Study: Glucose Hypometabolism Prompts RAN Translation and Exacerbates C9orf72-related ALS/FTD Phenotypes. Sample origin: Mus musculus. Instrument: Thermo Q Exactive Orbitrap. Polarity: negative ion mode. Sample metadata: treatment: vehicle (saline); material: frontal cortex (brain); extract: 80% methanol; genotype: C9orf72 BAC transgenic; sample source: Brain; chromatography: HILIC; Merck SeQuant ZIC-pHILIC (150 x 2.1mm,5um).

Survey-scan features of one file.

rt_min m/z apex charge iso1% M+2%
10.79 176.826 4.0e4 - - -
10.79 138.860 3.8e4 - - -
10.79 125.001 3.4e4 - - -
10.79 209.066 3.2e4 - - -
10.79 172.025 3.0e4 - - -
10.81 209.989 2.8e5 - - -
10.81 134.895 2.5e5 - - -
10.81 294.993 2.1e5 - - -
10.81 94.925 1.6e5 - - -
10.81 71.014 1.6e5 - - -
10.81 136.863 1.5e5 - - -
10.81 313.004 1.4e5 - - -
10.81 378.104 1.4e5 - - -
10.81 246.057 1.3e5 - - -
10.81 561.111 1.3e5 - - -
10.81 169.834 1.2e5 - - -
10.81 372.970 1.1e5 - - -
10.81 83.014 8.8e4 - - -
10.81 136.891 6.8e4 - - -
10.81 152.996 6.4e4 - - -
10.81 293.997 5.8e4 - - -
10.81 171.831 4.8e4 - - -
10.81 176.056 4.6e4 - - -
10.81 197.808 4.5e4 - - -
10.81 176.981 4.4e4 - - -
10.81 320.092 3.6e4 - - -
10.81 135.895 3.6e4 - - -
10.81 444.108 3.4e4 - - -
10.81 89.003 3.0e4 - - -
10.83 471.070 2.1e5 - - -
10.83 346.038 1.5e5 - - -
10.83 384.060 1.2e5 - - -
10.83 520.020 1.1e5 - - -
10.83 167.836 1.0e5 - - -
10.83 158.046 5.3e4 - - -
10.83 208.002 5.3e4 - - -
10.83 444.033 4.7e4 - - -
10.83 103.004 4.3e4 - - -
10.83 898.165 3.9e4 - - -
10.83 183.006 3.5e4 - - -
10.83 166.022 3.5e4 - - -
10.83 296.012 3.4e4 - - -
10.83 419.988 3.4e4 - - -
10.83 172.001 3.0e4 - - -
10.83 371.974 3.0e4 - - -
10.83 151.026 3.0e4 - - -
10.83 377.096 2.6e4 - - -
10.85 382.033 1.9e5 1 12 29
10.85 715.100 8.9e4 - - -
10.85 250.145 4.1e4 - - -
10.85 86.025 3.2e4 - - -
10.85 154.993 2.3e4 - - -
10.87 502.010 2.0e5 1 21 -
10.87 876.184 1.5e5 1 40 -
10.87 587.080 8.7e4 - - -
10.87 360.087 7.1e4 - - -
10.87 192.958 5.6e4 - - -
10.87 748.164 4.8e4 - - -
10.87 88.988 4.6e4 - - -
10.87 450.029 4.1e4 - - -
10.87 596.118 3.6e4 - - -
10.87 321.046 3.4e4 - - -
10.87 203.056 3.2e4 - - -
10.87 215.056 3.2e4 - - -
10.87 286.060 2.7e4 - - -
10.87 178.978 2.3e4 - - -
10.87 77.015 2.1e4 - - -
10.89 520.072 1.1e5 - - -
10.89 556.093 1.0e5 - - -
10.89 406.011 9.0e4 - - -
10.89 78.959 8.5e4 - - -
10.89 86.516 8.0e4 - - -
10.89 122.985 7.4e4 - - -
10.89 712.187 5.3e4 - - -
10.89 753.085 5.3e4 - - -
10.89 77.016 4.6e4 - - -
10.89 78.958 4.5e4 - - -
10.89 616.060 4.0e4 - - -
10.89 138.031 3.4e4 - - -
10.89 159.030 3.3e4 - - -
10.89 150.056 3.1e4 - - -
10.89 169.050 2.8e4 - - -
10.89 149.034 2.5e4 - - -
10.91 379.015 9.8e4 - - -
10.91 565.098 9.7e4 - - -
10.91 401.101 7.5e4 - - -
10.91 299.024 6.1e4 - - -
10.91 567.095 3.1e4 - - -
10.91 291.028 2.1e4 - - -
10.93 249.055 1.9e5 1 13 -
10.93 401.057 1.8e5 1 14 -
10.93 116.972 1.6e5 - - -
10.93 428.058 8.8e4 - - -
10.93 281.015 4.6e4 - - -
10.93 377.001 4.3e4 - - -
10.93 425.146 4.0e4 - - -
10.93 215.993 3.8e4 - - -
10.93 126.056 2.5e4 - - -
10.93 243.077 1.9e4 - - -
10.95 305.045 2.0e5 - - -
